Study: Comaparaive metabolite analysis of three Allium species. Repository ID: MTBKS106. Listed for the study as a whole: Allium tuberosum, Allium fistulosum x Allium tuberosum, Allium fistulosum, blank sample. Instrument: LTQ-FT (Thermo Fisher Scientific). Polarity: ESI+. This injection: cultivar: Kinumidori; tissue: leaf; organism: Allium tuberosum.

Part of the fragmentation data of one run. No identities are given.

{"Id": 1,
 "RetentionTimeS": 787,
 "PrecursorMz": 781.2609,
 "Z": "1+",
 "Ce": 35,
 "peakList": {"410.9677": 305, "451.2491": 266, "582.4028": 138, "591.1661": 386, "653.6520": 330, "664.1822": 829, "697.7892": 448, "698.4890": 463, "707.9195": 999, "743.5794": 194, "746.3346": 587, "753.5844": 355}}

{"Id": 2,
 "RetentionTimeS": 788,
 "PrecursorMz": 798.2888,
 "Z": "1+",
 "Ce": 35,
 "peakList": {"365.7930": 339, "405.3661": 244, "516.2645": 735, "562.9396": 256, "600.0590": 176, "618.0517": 344, "628.1246": 785, "648.8572": 770, "730.4565": 999, "752.6984": 915, "759.3373": 117}}

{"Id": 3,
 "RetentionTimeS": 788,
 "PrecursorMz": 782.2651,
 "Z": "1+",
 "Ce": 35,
 "peakList": {"229.1789": 845, "261.2583": 480, "310.2686": 978, "535.8655": 647, "556.4372": 999, "616.4863": 882, "620.1430": 434, "661.5374": 569, "683.9086": 910, "685.3356": 787, "708.8400": 893, "729.3849": 436, "746.7091": 709, "760.8049": 451}}

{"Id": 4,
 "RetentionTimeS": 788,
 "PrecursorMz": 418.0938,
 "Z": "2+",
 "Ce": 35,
 "peakList": {"170.2383": 89, "256.9666": 474, "332.2602": 108, "339.0309": 118, "342.0201": 445, "351.9200": 999, "356.1270": 141, "374.1587": 344, "398.1085": 65, "398.9864": 357, "400.1686": 189, "682.9929": 158, "702.1387": 201, "703.0546": 932}}

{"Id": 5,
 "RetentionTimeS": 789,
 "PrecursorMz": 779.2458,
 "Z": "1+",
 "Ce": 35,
 "peakList": {"329.3348": 416, "341.2041": 232, "360.2704": 490, "372.0682": 354, "457.4141": 742, "469.1076": 255, "586.0263": 216, "627.4606": 448, "635.3824": 254, "680.0037": 999, "717.4086": 271, "760.8916": 552, "761.5705": 436}}

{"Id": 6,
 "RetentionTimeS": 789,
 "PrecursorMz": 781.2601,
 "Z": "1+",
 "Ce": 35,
 "peakList": {"378.9934": 343, "436.3736": 244, "453.0952": 208, "470.2563": 276, "516.2516": 271, "620.0366": 295, "648.9833": 690, "651.2910": 375, "697.2640": 999, "716.6682": 218, "720.4788": 649, "723.9888": 843, "727.0792": 234, "758.2580": 502}}

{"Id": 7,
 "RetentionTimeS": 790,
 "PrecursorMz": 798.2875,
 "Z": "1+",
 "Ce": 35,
 "peakList": {"455.4326": 280, "571.0604": 294, "587.4610": 763, "588.4203": 316, "620.1568": 531, "636.8149": 170, "648.0314": 170, "665.4150": 219, "669.4354": 144, "723.1689": 999, "732.3062": 542, "744.6708": 160, "770.2408": 167, "780.2313": 580}}

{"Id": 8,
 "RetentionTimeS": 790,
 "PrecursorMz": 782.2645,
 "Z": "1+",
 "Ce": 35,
 "peakList": {"310.3737": 378, "355.1772": 380, "472.2015": 292, "535.9574": 222, "536.5845": 503, "554.7188": 225, "556.3200": 999, "619.2610": 306, "652.1363": 238, "665.9785": 260, "708.0581": 288, "718.2629": 355, "746.4794": 575, "764.2861": 242}}

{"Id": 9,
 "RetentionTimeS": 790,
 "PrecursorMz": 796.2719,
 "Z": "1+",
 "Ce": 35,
 "peakList": {"364.2681": 784, "365.2642": 350, "430.3152": 201, "460.8354": 424, "496.6666": 298, "558.5854": 167, "564.5694": 752, "634.1465": 414, "746.9907": 250, "759.4944": 261, "760.4593": 227, "761.6535": 999, "768.3938": 473, "777.5397": 321}}

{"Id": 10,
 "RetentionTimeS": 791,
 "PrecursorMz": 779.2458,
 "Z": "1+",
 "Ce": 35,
 "peakList": {"257.3113": 285, "269.0562": 233, "307.0797": 283, "518.5634": 999, "527.3644": 714, "576.1025": 721, "646.6250": 226, "664.5969": 645, "672.8600": 490, "688.1008": 258, "705.1802": 806, "747.7816": 576, "751.6021": 279, "761.2108": 514}}

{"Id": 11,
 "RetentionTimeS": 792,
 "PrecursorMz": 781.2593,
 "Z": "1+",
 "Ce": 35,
 "peakList": {"252.9167": 135, "302.9637": 208, "406.1146": 121, "471.0223": 131, "608.7288": 120, "637.5028": 313, "648.6252": 289, "652.4242": 216, "663.2723": 206, "665.8652": 166, "696.8995": 283, "697.5432": 363, "740.0699": 999, "766.6578": 124}}

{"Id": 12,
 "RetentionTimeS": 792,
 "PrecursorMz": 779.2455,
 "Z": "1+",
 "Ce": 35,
 "peakList": {"325.3257": 337, "362.0651": 750, "455.9502": 320, "497.0306": 559, "545.1769": 606, "606.0406": 696, "616.9880": 571, "664.2260": 720, "696.9909": 672, "715.3163": 859, "717.2858": 999, "727.5866": 544, "731.0517": 324, "733.3375": 337}}

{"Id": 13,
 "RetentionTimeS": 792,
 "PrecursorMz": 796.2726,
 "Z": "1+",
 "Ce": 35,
 "peakList": {"324.9323": 306, "364.8859": 417, "497.0042": 326, "514.0930": 384, "570.2906": 453, "578.8653": 617, "610.5668": 344, "627.0730": 440, "628.0672": 574, "629.0083": 643, "687.8566": 447, "735.9662": 320, "742.5635": 425, "760.4630": 999}}

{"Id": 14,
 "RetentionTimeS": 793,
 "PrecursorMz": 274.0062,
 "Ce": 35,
 "peakList": {"129.0809": 522, "143.1547": 380, "149.1739": 178, "167.8984": 171, "172.0834": 270, "186.1472": 154, "217.1486": 147, "227.9869": 674, "232.9807": 839, "238.1597": 175, "251.1900": 196, "255.1563": 999, "256.1104": 962, "257.9211": 378}}

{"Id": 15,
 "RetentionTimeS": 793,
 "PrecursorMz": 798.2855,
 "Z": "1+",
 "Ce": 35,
 "peakList": {"510.1962": 113, "533.8663": 113, "542.1546": 320, "571.1463": 321, "573.0388": 123, "587.5778": 340, "637.2562": 828, "648.3356": 999, "703.2755": 442, "729.3049": 268, "734.7524": 182, "739.5270": 118, "761.9608": 301, "780.5035": 236}}

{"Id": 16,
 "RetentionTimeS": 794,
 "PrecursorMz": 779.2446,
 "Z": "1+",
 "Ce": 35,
 "peakList": {"390.0440": 160, "475.1684": 110, "478.6524": 130, "530.5184": 404, "566.9144": 329, "605.3271": 134, "646.1690": 193, "647.4634": 133, "648.5256": 311, "690.6862": 136, "723.6674": 999, "735.5089": 256, "741.2973": 193, "742.4680": 132}}

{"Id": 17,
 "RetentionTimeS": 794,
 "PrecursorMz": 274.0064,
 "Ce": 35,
 "peakList": {"143.1864": 503, "186.0262": 257, "188.9268": 199, "209.9548": 227, "216.1800": 170, "217.1235": 786, "228.0659": 999, "230.2617": 349, "233.0283": 697, "244.2905": 190, "246.1293": 571, "250.1039": 323, "253.2875": 362, "256.1958": 811}}

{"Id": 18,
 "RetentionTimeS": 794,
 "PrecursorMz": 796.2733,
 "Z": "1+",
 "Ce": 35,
 "peakList": {"264.9280": 451, "306.9354": 303, "350.0629": 192, "364.9190": 647, "577.5200": 358, "592.8520": 641, "609.3423": 218, "628.5294": 999, "707.3701": 190, "759.6066": 202, "760.6659": 762, "778.3160": 335, "786.2872": 506, "789.6053": 623}}

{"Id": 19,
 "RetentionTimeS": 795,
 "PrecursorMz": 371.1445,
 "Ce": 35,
 "peakList": {"192.2008": 74, "209.1081": 453, "267.0674": 31, "280.2508": 49, "325.0246": 49, "335.0407": 142, "336.1832": 86, "344.0869": 47, "353.0520": 789, "354.9894": 999, "355.9304": 47, "364.9767": 35}}

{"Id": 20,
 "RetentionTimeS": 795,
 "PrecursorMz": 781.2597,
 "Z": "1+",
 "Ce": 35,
 "peakList": {"283.2800": 232, "290.1161": 225, "443.6536": 223, "475.2573": 247, "516.8242": 541, "565.9619": 225, "619.3658": 235, "649.3388": 290, "692.3013": 277, "697.5944": 668, "698.4796": 236, "709.2471": 486, "717.0593": 597, "763.2336": 999}}

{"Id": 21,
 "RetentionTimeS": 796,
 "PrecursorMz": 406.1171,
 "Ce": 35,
 "peakList": {"244.2176": 185, "277.1904": 359, "285.0040": 166, "286.3402": 145, "332.0004": 168, "362.1591": 999, "364.8208": 372, "370.0863": 477, "370.8823": 200, "382.9272": 178, "387.3002": 187, "387.9753": 546, "391.0720": 143, "398.4280": 163}}

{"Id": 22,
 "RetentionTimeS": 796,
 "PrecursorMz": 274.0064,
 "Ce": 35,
 "peakList": {"129.1222": 255, "186.0714": 175, "208.0765": 176, "211.8479": 211, "217.2604": 245, "228.0445": 454, "229.9632": 220, "232.1441": 419, "233.0345": 362, "246.2523": 198, "250.9954": 208, "255.2344": 580, "256.0983": 999, "265.0236": 193}}

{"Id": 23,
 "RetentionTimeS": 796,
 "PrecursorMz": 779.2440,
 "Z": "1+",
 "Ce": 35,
 "peakList": {"232.1513": 318, "372.0734": 256, "514.3980": 320, "582.9054": 677, "592.2087": 235, "605.9933": 183, "617.2066": 267, "637.5612": 999, "646.3020": 506, "647.5001": 436, "681.8633": 391, "704.1691": 768, "727.2737": 414, "760.4282": 298}}

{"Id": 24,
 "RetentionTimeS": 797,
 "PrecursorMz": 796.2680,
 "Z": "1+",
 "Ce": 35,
 "peakList": {"287.0621": 395, "334.0041": 549, "360.8649": 437, "364.8405": 721, "438.7592": 312, "496.9381": 330, "610.2261": 707, "628.1519": 346, "646.7947": 322, "649.0960": 333, "721.4816": 308, "759.8654": 405, "760.6166": 999, "777.7966": 659}}

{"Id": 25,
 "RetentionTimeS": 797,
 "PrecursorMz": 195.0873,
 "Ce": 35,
 "peakList": {"138.0320": 999, "153.0797": 35, "177.0925": 74}}

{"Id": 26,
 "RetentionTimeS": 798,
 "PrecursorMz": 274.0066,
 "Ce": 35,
 "peakList": {"172.0762": 250, "205.1246": 171, "206.1982": 177, "216.0595": 235, "217.0643": 224, "228.0938": 505, "230.1635": 429, "232.2456": 215, "233.0117": 713, "244.1428": 174, "245.2137": 440, "246.2512": 342, "255.2313": 429, "256.0867": 999}}

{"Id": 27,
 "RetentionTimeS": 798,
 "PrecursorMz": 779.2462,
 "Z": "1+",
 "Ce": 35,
 "peakList": {"267.1526": 516, "289.9231": 171, "337.0922": 256, "373.8780": 416, "388.2789": 578, "444.8744": 282, "447.3146": 215, "463.0095": 342, "534.2959": 245, "592.4412": 490, "645.4345": 163, "646.4232": 245, "697.2427": 531, "738.7057": 999}}

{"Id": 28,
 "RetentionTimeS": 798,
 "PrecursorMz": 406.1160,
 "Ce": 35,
 "peakList": {"244.0417": 536, "254.0854": 178, "275.2084": 241, "277.0883": 462, "289.9273": 179, "316.2113": 231, "341.8644": 295, "346.3889": 251, "362.2689": 649, "364.8293": 502, "370.0953": 690, "387.4196": 445, "388.1507": 999, "397.2539": 213}}

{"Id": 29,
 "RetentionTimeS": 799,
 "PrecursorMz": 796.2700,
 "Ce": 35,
 "peakList": {"307.0199": 658, "364.7692": 697, "454.2341": 380, "565.0692": 418, "624.1996": 392, "628.8654": 377, "660.7775": 676, "680.1263": 379, "741.8736": 330, "743.0744": 385, "759.9014": 999, "766.4868": 567, "777.7048": 695, "786.3162": 600}}

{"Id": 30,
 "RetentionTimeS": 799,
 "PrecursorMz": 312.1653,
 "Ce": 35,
 "peakList": {"114.1181": 150, "150.0818": 918, "192.0534": 79, "204.0449": 108, "211.2139": 71, "246.0154": 374, "247.1180": 86, "248.1545": 179, "266.0303": 96, "269.8961": 221, "270.8335": 78, "283.9982": 999, "293.9394": 153, "296.0046": 101}}

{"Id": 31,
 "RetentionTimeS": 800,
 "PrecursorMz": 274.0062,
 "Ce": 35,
 "peakList": {"172.0246": 277, "186.9007": 208, "189.2307": 244, "213.2429": 214, "216.0961": 542, "217.2217": 221, "226.0027": 217, "228.1356": 652, "233.1677": 721, "246.1758": 245, "251.2134": 262, "255.2175": 999, "255.9978": 913, "257.9814": 186}}

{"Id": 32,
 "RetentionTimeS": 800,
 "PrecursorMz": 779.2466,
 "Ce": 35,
 "peakList": {"245.3004": 319, "344.9322": 896, "401.9027": 891, "429.9995": 409, "440.4451": 918, "563.3318": 346, "567.4400": 436, "606.7369": 665, "647.2895": 999, "680.8338": 349, "688.4333": 551, "699.4443": 911, "760.3959": 490, "764.0851": 685}}

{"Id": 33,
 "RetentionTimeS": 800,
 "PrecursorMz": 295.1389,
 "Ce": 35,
 "peakList": {"165.1109": 87, "182.1387": 160, "237.1379": 109, "247.0148": 157, "249.0484": 999, "250.1099": 266, "251.1754": 49, "252.0415": 62, "258.7808": 84, "263.0802": 58, "267.1114": 150, "271.7135": 576, "277.1661": 213, "285.8294": 115}}

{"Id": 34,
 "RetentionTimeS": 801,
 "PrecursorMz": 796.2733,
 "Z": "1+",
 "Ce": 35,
 "peakList": {"364.9381": 502, "420.7830": 241, "465.1392": 367, "466.0928": 182, "496.3544": 999, "628.7172": 263, "646.1318": 271, "718.6173": 186, "729.8597": 223, "737.2786": 696, "753.4399": 229, "760.7095": 480, "766.8807": 180, "769.0483": 255}}

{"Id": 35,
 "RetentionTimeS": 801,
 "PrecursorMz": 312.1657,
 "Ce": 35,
 "peakList": {"150.0874": 999, "174.0581": 60, "192.1493": 79, "204.0346": 61, "208.0525": 32, "216.1129": 64, "228.1766": 40, "240.0664": 31, "246.0079": 124, "248.0319": 48, "258.1013": 58, "269.9082": 72, "284.1030": 252, "293.9992": 51}}

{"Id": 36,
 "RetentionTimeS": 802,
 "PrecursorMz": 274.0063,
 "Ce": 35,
 "peakList": {"152.0979": 321, "172.0064": 521, "174.1145": 332, "185.0689": 258, "186.1758": 251, "216.0669": 904, "217.2649": 434, "228.0636": 987, "230.0328": 463, "232.8958": 920, "244.1597": 758, "251.1731": 574, "256.2126": 999, "258.1363": 331}}

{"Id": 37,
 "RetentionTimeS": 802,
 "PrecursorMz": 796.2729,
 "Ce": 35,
 "peakList": {"307.0064": 356, "358.3190": 255, "438.8209": 464, "496.7396": 520, "558.1324": 430, "614.7420": 330, "628.7068": 556, "633.9898": 227, "646.2825": 490, "668.8027": 323, "737.4590": 420, "759.9859": 448, "760.6927": 371, "778.1025": 999}}

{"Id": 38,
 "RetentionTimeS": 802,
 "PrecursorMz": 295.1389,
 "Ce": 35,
 "peakList": {"165.1317": 122, "182.0555": 343, "215.2088": 57, "237.0595": 162, "237.8736": 68, "246.9943": 113, "249.0639": 999, "250.1216": 401, "251.1039": 57, "253.8979": 51, "266.9799": 83, "272.2964": 262, "277.0760": 232, "286.3300": 190}}

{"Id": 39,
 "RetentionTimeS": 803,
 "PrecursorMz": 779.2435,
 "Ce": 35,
 "peakList": {"402.2094": 306, "476.4214": 506, "479.5015": 589, "515.0234": 969, "551.2440": 366, "560.1950": 701, "564.8709": 567, "598.3932": 659, "602.3025": 437, "647.1282": 436, "714.2419": 599, "733.7123": 999, "739.1193": 555, "760.4933": 419}}

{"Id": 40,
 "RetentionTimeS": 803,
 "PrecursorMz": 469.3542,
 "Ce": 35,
 "peakList": {"307.0370": 398, "339.9685": 266, "351.1849": 201, "363.1161": 138, "366.2656": 116, "379.0548": 416, "406.9736": 210, "409.4561": 143, "425.0434": 170, "427.8467": 124, "434.2074": 255, "451.0070": 999, "452.1347": 106, "452.8780": 124}}

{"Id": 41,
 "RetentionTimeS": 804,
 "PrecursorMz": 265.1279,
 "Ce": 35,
 "peakList": {"136.1569": 34, "190.9850": 113, "208.8951": 57, "219.0560": 112, "219.9780": 32, "221.0539": 70, "239.0573": 31, "247.0189": 132, "249.0643": 999, "250.0441": 186}}

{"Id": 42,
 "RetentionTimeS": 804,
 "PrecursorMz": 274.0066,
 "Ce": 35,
 "peakList": {"129.1595": 157, "143.1469": 212, "172.0883": 488, "185.0504": 262, "209.9709": 268, "216.1216": 999, "228.1345": 528, "229.8349": 230, "232.9568": 539, "238.1465": 177, "246.0854": 820, "255.1133": 376, "256.0426": 997, "258.1397": 160}}

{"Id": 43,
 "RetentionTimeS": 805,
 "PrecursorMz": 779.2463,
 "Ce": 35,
 "peakList": {"461.1569": 578, "495.1100": 561, "509.7296": 999, "516.0524": 783, "519.8265": 381, "574.6913": 283, "632.1019": 293, "658.7733": 365, "724.9678": 697, "730.1377": 493, "733.0002": 292, "749.3137": 341, "760.0231": 413, "761.2999": 410}}

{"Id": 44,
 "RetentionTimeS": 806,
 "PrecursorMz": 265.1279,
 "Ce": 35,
 "peakList": {"136.1779": 88, "178.8931": 50, "190.9994": 183, "219.0816": 156, "220.0167": 138, "221.0539": 78, "224.0620": 43, "230.0277": 49, "237.0917": 76, "247.0923": 319, "248.0367": 96, "249.0037": 999, "249.9389": 108, "256.1306": 151}}

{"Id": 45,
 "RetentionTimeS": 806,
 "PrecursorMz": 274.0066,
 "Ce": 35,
 "peakList": {"147.1865": 140, "162.8405": 167, "170.0339": 232, "172.0460": 563, "199.0422": 150, "216.0112": 788, "228.1003": 572, "230.1487": 274, "232.8299": 383, "246.0632": 440, "250.1445": 187, "255.2896": 720, "256.0567": 999, "259.7078": 191}}

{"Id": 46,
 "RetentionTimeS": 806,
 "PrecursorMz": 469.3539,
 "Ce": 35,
 "peakList": {"292.2958": 77, "307.2234": 299, "318.9752": 112, "335.1319": 82, "340.2449": 114, "351.2501": 82, "385.1183": 76, "402.8004": 91, "409.0851": 243, "423.0834": 137, "425.1479": 73, "433.0214": 146, "451.0271": 999, "452.1402": 114}}

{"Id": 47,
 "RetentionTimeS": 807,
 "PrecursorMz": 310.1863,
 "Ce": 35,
 "peakList": {"103.1050": 137, "174.9374": 79, "177.0086": 62, "202.1603": 103, "203.9948": 157, "213.1414": 103, "244.0947": 241, "246.0786": 450, "247.1840": 74, "267.9407": 318, "269.0287": 73, "281.9829": 999, "292.1140": 118, "301.1012": 106}}

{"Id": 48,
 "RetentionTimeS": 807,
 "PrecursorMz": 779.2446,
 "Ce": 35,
 "peakList": {"282.0815": 809, "357.2155": 439, "416.2278": 948, "446.8616": 959, "553.9582": 482, "559.7245": 693, "601.1098": 344, "617.4568": 701, "713.4694": 749, "717.4237": 633, "719.1721": 999, "720.3342": 745, "730.3812": 394, "761.4537": 751}}

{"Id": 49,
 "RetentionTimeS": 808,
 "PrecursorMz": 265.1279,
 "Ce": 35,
 "peakList": {"178.9914": 40, "191.1449": 100, "192.0239": 55, "208.9716": 58, "219.1777": 114, "220.2132": 68, "221.0461": 74, "238.0266": 59, "247.0297": 210, "248.1956": 85, "248.9720": 999, "250.0586": 91, "256.0145": 65, "256.8164": 59}}

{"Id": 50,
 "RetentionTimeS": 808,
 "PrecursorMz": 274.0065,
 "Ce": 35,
 "peakList": {"172.0526": 905, "184.9510": 216, "185.8436": 117, "198.0281": 119, "215.8792": 777, "228.0226": 295, "229.9532": 183, "231.0766": 97, "233.1478": 429, "244.2113": 230, "245.9908": 280, "255.2588": 419, "256.1035": 999, "264.2966": 122}}

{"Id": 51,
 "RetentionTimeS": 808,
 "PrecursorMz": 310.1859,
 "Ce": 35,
 "peakList": {"202.1003": 120, "203.9560": 145, "213.1271": 97, "244.1110": 288, "245.1689": 87, "246.0833": 509, "247.0969": 129, "263.9255": 55, "264.9485": 61, "267.9237": 397, "269.0340": 57, "282.0155": 999, "292.1118": 171, "301.1016": 90}}

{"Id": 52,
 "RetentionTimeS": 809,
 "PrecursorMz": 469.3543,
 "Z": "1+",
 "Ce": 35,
 "peakList": {"251.2491": 95, "307.0894": 186, "319.0362": 105, "335.1759": 83, "340.1287": 63, "346.9032": 57, "350.9974": 123, "394.2822": 62, "406.9801": 111, "423.1864": 72, "432.9702": 96, "450.9778": 999, "452.0532": 99, "460.4645": 128}}

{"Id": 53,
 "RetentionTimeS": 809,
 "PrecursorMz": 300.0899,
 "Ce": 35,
 "peakList": {"138.1096": 111, "193.0111": 136, "246.1478": 47, "282.0222": 999}}

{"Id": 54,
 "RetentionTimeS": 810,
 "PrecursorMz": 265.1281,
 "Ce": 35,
 "peakList": {"136.1490": 54, "179.0013": 73, "191.1712": 146, "219.0152": 121, "220.0495": 162, "221.1038": 97, "237.9966": 57, "239.0140": 46, "241.9503": 104, "246.9628": 260, "248.0937": 60, "248.9961": 999, "249.9052": 115, "256.1718": 42}}

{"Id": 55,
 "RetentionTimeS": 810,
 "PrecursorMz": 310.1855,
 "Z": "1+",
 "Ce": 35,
 "peakList": {"177.0466": 46, "202.0616": 58, "203.9788": 148, "209.1468": 48, "213.2285": 55, "244.1196": 151, "245.1064": 44, "246.0240": 373, "247.0212": 83, "263.7794": 44, "267.9482": 313, "282.0995": 999, "292.1667": 97, "301.1157": 65}}

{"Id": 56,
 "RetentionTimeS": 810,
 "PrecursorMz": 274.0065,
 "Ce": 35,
 "peakList": {"149.1467": 99, "172.0275": 810, "175.1232": 104, "210.0142": 113, "216.0388": 999, "217.2386": 248, "228.1464": 304, "229.2317": 111, "231.1468": 98, "233.0207": 239, "250.1344": 110, "252.8918": 105, "256.1509": 554, "258.9826": 154}}

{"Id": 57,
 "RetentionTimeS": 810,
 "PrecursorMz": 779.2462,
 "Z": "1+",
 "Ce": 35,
 "peakList": {"276.0960": 126, "356.1434": 153, "358.2440": 347, "526.9772": 135, "535.6577": 236, "568.9835": 196, "616.8712": 418, "633.3220": 211, "647.0228": 310, "673.2131": 122, "685.9339": 495, "762.3879": 283, "766.7009": 369, "769.1079": 999}}

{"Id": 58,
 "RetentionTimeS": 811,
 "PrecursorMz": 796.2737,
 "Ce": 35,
 "peakList": {"284.8194": 177, "306.9384": 236, "364.9778": 161, "452.0623": 374, "511.1347": 217, "575.2453": 232, "588.9239": 185, "628.7103": 775, "646.3366": 515, "680.4418": 157, "729.8211": 390, "760.5391": 999, "777.4879": 316, "779.4666": 199}}

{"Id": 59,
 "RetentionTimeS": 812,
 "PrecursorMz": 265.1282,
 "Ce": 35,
 "peakList": {"176.9588": 48, "179.0011": 97, "191.1401": 148, "205.0687": 47, "209.1420": 70, "219.0497": 92, "220.0517": 119, "221.0345": 83, "228.8471": 64, "242.0064": 61, "247.1859": 227, "249.1401": 999, "250.0580": 135, "256.0642": 68}}

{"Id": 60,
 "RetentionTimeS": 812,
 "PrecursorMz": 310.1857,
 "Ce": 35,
 "peakList": {"103.0773": 74, "114.1133": 49, "202.0563": 80, "204.0191": 136, "213.0780": 74, "244.0383": 223, "245.1944": 46, "246.0648": 491, "247.0400": 64, "267.9603": 300, "268.9568": 44, "281.9573": 999, "291.9238": 125, "301.0036": 72}}

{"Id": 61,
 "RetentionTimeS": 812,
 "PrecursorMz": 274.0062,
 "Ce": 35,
 "peakList": {"134.9729": 229, "171.1529": 196, "172.0844": 999, "176.2215": 216, "186.0861": 182, "199.0850": 193, "203.1925": 189, "215.9985": 665, "227.9691": 787, "230.1175": 432, "233.0899": 347, "246.0601": 666, "256.1914": 913, "258.8633": 200}}

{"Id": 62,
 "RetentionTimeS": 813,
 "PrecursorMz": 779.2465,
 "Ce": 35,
 "peakList": {"314.0797": 312, "431.3546": 275, "448.1681": 237, "514.7637": 277, "573.5544": 453, "648.1158": 211, "664.4332": 307, "699.1437": 235, "717.0046": 373, "725.4534": 392, "743.3519": 278, "749.5916": 999, "760.8713": 303, "761.7630": 265}}

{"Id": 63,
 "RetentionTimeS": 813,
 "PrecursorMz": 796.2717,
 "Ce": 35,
 "peakList": {"306.9011": 420, "337.2843": 266, "434.7855": 393, "436.9574": 347, "438.7063": 411, "443.1833": 320, "455.0518": 811, "516.2254": 439, "628.8948": 649, "651.1301": 542, "654.1758": 529, "760.8994": 723, "774.0229": 579, "778.2156": 999}}

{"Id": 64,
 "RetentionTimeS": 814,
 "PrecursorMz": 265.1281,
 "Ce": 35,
 "peakList": {"136.1337": 53, "191.0848": 197, "209.1177": 99, "219.0726": 122, "220.0761": 65, "221.0199": 105, "237.1326": 69, "238.0234": 61, "247.1222": 293, "248.0777": 87, "249.0165": 999, "249.9599": 171, "250.9611": 62, "256.0774": 132}}

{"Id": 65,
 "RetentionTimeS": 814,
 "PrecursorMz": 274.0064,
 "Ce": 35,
 "peakList": {"172.0161": 896, "192.0638": 237, "201.2266": 336, "203.1870": 436, "210.1317": 229, "216.1212": 980, "217.1154": 359, "222.2397": 279, "228.0804": 670, "230.2218": 608, "232.9012": 979, "245.8990": 999, "258.9630": 612, "264.8787": 343}}

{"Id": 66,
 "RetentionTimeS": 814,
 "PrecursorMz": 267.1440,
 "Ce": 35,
 "peakList": {"87.0940": 47, "105.1054": 323, "207.1633": 79, "211.0202": 59, "220.9582": 110, "226.1675": 68, "235.1578": 58, "239.0518": 73, "240.0171": 35, "249.1375": 344, "251.0726": 999, "251.9960": 428, "253.0417": 35, "258.1815": 160}}

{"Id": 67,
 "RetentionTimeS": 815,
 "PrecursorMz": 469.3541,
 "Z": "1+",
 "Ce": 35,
 "peakList": {"307.0238": 148, "319.0721": 57, "321.2199": 69, "335.1976": 49, "347.0439": 118, "351.0246": 49, "363.2526": 50, "381.9811": 49, "406.9355": 70, "423.8612": 55, "432.9073": 92, "450.9525": 999, "451.9718": 62, "453.0946": 53}}

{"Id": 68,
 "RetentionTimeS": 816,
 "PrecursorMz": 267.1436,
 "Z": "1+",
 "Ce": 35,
 "peakList": {"105.1027": 152, "203.1273": 33, "207.2261": 32, "221.2160": 66, "223.2419": 39, "238.8747": 44, "240.0105": 51, "249.0379": 287, "249.9295": 60, "250.9516": 999, "251.9590": 401, "252.9173": 38, "258.0079": 69}}

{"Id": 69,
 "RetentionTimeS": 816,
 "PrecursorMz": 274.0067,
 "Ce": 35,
 "peakList": {"149.0961": 239, "172.0374": 596, "189.1156": 232, "199.1767": 270, "202.0064": 241, "215.9585": 869, "217.1631": 468, "228.9367": 316, "230.1031": 691, "231.0215": 272, "232.8723": 782, "245.9537": 999, "255.2856": 625, "256.1948": 851}}

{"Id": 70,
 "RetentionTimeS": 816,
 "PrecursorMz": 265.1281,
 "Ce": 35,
 "peakList": {"179.0356": 39, "191.0351": 117, "202.0735": 34, "209.2291": 47, "219.1754": 38, "220.0504": 87, "221.0227": 131, "234.1425": 38, "237.9219": 50, "247.0305": 196, "248.9441": 999, "250.0034": 163, "251.0074": 46, "255.9867": 67}}

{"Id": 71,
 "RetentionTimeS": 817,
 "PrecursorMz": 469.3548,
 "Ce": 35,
 "peakList": {"307.0495": 208, "319.1568": 66, "323.2272": 66, "335.2218": 90, "349.0528": 102, "363.0470": 85, "409.1153": 109, "415.3815": 79, "433.1556": 99, "434.1661": 67, "435.7061": 92, "451.0265": 999, "452.0948": 71, "453.7506": 67}}

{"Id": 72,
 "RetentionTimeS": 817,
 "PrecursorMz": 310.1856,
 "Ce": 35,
 "peakList": {"174.9619": 45, "177.0149": 67, "202.0634": 107, "203.9717": 171, "208.1463": 46, "211.1880": 48, "213.1024": 59, "244.0381": 238, "245.2980": 71, "246.0136": 466, "246.9586": 104, "267.9032": 298, "282.0778": 999, "291.9467": 101}}

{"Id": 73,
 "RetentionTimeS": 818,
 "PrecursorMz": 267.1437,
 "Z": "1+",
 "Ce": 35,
 "peakList": {"105.1003": 399, "202.9267": 39, "207.1082": 54, "221.0022": 60, "223.0608": 56, "231.2251": 48, "235.0817": 38, "238.8410": 71, "240.0366": 31, "243.9492": 44, "249.0725": 303, "250.9662": 999, "251.9784": 477, "258.1670": 63}}

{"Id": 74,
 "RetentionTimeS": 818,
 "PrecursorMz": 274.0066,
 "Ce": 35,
 "peakList": {"171.9691": 614, "210.0515": 208, "216.0594": 293, "217.2719": 174, "218.0196": 240, "228.0730": 396, "229.9594": 241, "232.8662": 224, "238.2579": 170, "246.0015": 372, "250.9597": 369, "255.2773": 713, "256.1936": 999, "258.9730": 145}}

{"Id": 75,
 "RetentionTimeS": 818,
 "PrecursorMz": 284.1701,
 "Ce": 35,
 "peakList": {"161.9925": 273, "163.1116": 999, "195.0090": 502, "203.0812": 559, "212.0666": 219, "224.1645": 678, "233.1221": 933, "238.0922": 243, "239.1134": 275, "242.0069": 256, "243.0659": 265, "266.1884": 700, "268.0010": 520, "275.1486": 793}}

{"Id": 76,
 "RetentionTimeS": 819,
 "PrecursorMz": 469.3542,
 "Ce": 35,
 "peakList": {"276.9728": 48, "307.0681": 208, "319.0149": 49, "321.1512": 47, "335.1484": 54, "347.1560": 65, "362.9664": 87, "367.0752": 61, "409.1415": 76, "423.0890": 50, "433.1229": 117, "436.7173": 45, "451.0009": 999, "452.7612": 77}}

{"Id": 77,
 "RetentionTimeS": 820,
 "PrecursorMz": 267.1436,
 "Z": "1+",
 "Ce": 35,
 "peakList": {"105.0554": 550, "207.2451": 70, "211.0966": 78, "221.2346": 63, "222.9312": 77, "231.0519": 48, "239.1398": 120, "244.1000": 45, "249.0994": 306, "250.1541": 111, "251.0264": 999, "251.9900": 320, "252.9734": 50, "258.1326": 131}}

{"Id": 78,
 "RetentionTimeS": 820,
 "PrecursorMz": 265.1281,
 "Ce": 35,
 "peakList": {"179.0929": 78, "191.0771": 117, "205.1115": 51, "213.9917": 104, "219.1569": 124, "220.0419": 145, "221.1051": 115, "223.1468": 52, "235.0570": 378, "247.0811": 321, "249.0764": 999, "250.1884": 130, "256.0747": 83, "256.7660": 69}}

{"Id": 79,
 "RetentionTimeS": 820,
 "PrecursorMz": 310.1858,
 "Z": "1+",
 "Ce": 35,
 "peakList": {"103.0914": 159, "114.1106": 99, "202.0137": 111, "204.0669": 152, "209.2220": 52, "244.0320": 167, "246.0085": 355, "247.1477": 97, "264.3163": 76, "267.9432": 248, "268.9872": 58, "282.0269": 999, "292.0532": 97, "293.2004": 70}}

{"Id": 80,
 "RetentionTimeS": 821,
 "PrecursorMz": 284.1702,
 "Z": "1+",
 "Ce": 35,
 "peakList": {"117.1413": 93, "162.0965": 300, "163.0328": 525, "194.8789": 283, "203.0199": 841, "212.1271": 178, "224.1163": 919, "233.0714": 999, "239.1955": 109, "240.0126": 103, "242.1698": 121, "266.1370": 240, "268.0742": 191, "275.0943": 615}}

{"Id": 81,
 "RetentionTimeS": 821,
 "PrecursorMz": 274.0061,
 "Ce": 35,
 "peakList": {"172.0631": 999, "197.8701": 148, "209.9062": 115, "215.1339": 91, "216.0384": 701, "217.1432": 132, "227.9758": 159, "230.2322": 162, "232.8966": 246, "245.9011": 215, "251.0159": 93, "255.2677": 212, "256.0886": 153, "264.9408": 100}}

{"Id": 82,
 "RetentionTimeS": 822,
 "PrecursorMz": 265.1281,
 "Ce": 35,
 "peakList": {"191.0510": 118, "218.8864": 48, "219.9084": 78, "221.0070": 127, "228.9558": 56, "235.0827": 229, "237.0266": 66, "241.8760": 46, "244.2722": 69, "247.0269": 278, "249.0391": 999, "249.9859": 138, "250.9777": 43, "256.0517": 159}}

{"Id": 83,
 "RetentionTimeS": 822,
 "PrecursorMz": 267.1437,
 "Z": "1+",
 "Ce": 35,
 "peakList": {"105.0799": 999, "207.0607": 88, "211.1016": 82, "221.1133": 52, "221.9720": 81, "226.0500": 111, "234.8569": 121, "237.0038": 65, "239.0448": 56, "249.1354": 381, "250.3140": 170, "251.1568": 909, "252.0559": 269, "258.0569": 146}}

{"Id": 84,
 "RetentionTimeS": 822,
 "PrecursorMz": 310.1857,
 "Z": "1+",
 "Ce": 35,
 "peakList": {"103.1028": 321, "188.9798": 42, "202.0029": 92, "204.1314": 192, "209.0236": 51, "224.9383": 41, "244.0116": 242, "245.9943": 559, "247.0599": 72, "264.9609": 59, "267.9640": 364, "282.0919": 999, "292.2809": 160, "300.9746": 92}}

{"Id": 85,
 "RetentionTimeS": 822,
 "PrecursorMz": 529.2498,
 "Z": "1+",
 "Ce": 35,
 "peakList": {"319.0074": 180, "331.2606": 231, "337.0590": 999, "348.7869": 391, "367.0701": 178, "397.4033": 237, "439.0057": 158, "492.8132": 288, "501.2172": 246, "510.8941": 566, "515.4319": 172, "517.7279": 781, "518.4702": 160, "520.6157": 250}}

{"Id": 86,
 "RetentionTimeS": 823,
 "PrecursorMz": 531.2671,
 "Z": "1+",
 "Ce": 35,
 "peakList": {"266.7758": 873, "333.2465": 263, "350.8882": 403, "368.3843": 233, "369.1282": 313, "387.0063": 211, "397.0488": 295, "398.8901": 265, "410.7015": 181, "429.0404": 268, "447.0648": 251, "495.2395": 271, "498.8245": 152, "512.9514": 999}}

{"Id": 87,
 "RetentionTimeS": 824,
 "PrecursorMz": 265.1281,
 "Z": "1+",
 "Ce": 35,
 "peakList": {"179.0491": 64, "191.0693": 123, "205.0609": 73, "207.1597": 48, "214.0192": 62, "219.0123": 131, "221.0628": 80, "235.0645": 164, "237.0877": 50, "247.0452": 264, "249.0446": 999, "250.0183": 136, "251.0539": 47, "256.1992": 149}}

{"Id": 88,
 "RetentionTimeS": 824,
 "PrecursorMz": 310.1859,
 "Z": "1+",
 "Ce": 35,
 "peakList": {"103.1130": 361, "114.1561": 76, "201.9662": 80, "203.8863": 128, "218.1690": 74, "221.9592": 62, "244.0710": 283, "246.0332": 391, "246.9274": 133, "267.8992": 360, "268.9389": 83, "282.0183": 999, "292.1252": 133, "293.0886": 71}}

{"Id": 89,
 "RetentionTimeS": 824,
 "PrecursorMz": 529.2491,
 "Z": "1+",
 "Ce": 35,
 "peakList": {"318.9296": 109, "330.9454": 232, "337.1088": 999, "341.2560": 140, "366.8922": 183, "384.9843": 167, "397.2191": 201, "412.1230": 145, "413.3165": 132, "439.0933": 253, "444.9656": 121, "492.8676": 186, "511.1661": 678, "514.8431": 183}}

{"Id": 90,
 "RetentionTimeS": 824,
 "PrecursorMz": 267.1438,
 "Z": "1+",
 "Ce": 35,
 "peakList": {"105.0638": 670, "207.0152": 66, "211.0653": 52, "221.0737": 62, "222.1149": 53, "223.1117": 64, "226.1266": 65, "235.0374": 86, "239.1159": 95, "249.1094": 412, "250.0770": 92, "251.0149": 999, "251.9674": 501, "258.2891": 59}}

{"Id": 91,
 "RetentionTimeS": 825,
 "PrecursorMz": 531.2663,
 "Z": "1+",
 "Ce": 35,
 "peakList": {"266.9547": 999, "307.1224": 258, "321.3571": 211, "332.8840": 518, "351.0013": 391, "369.1107": 379, "384.7719": 264, "387.0014": 330, "429.2559": 210, "441.1090": 368, "447.0505": 372, "495.0256": 250, "512.8265": 881, "522.2427": 458}}
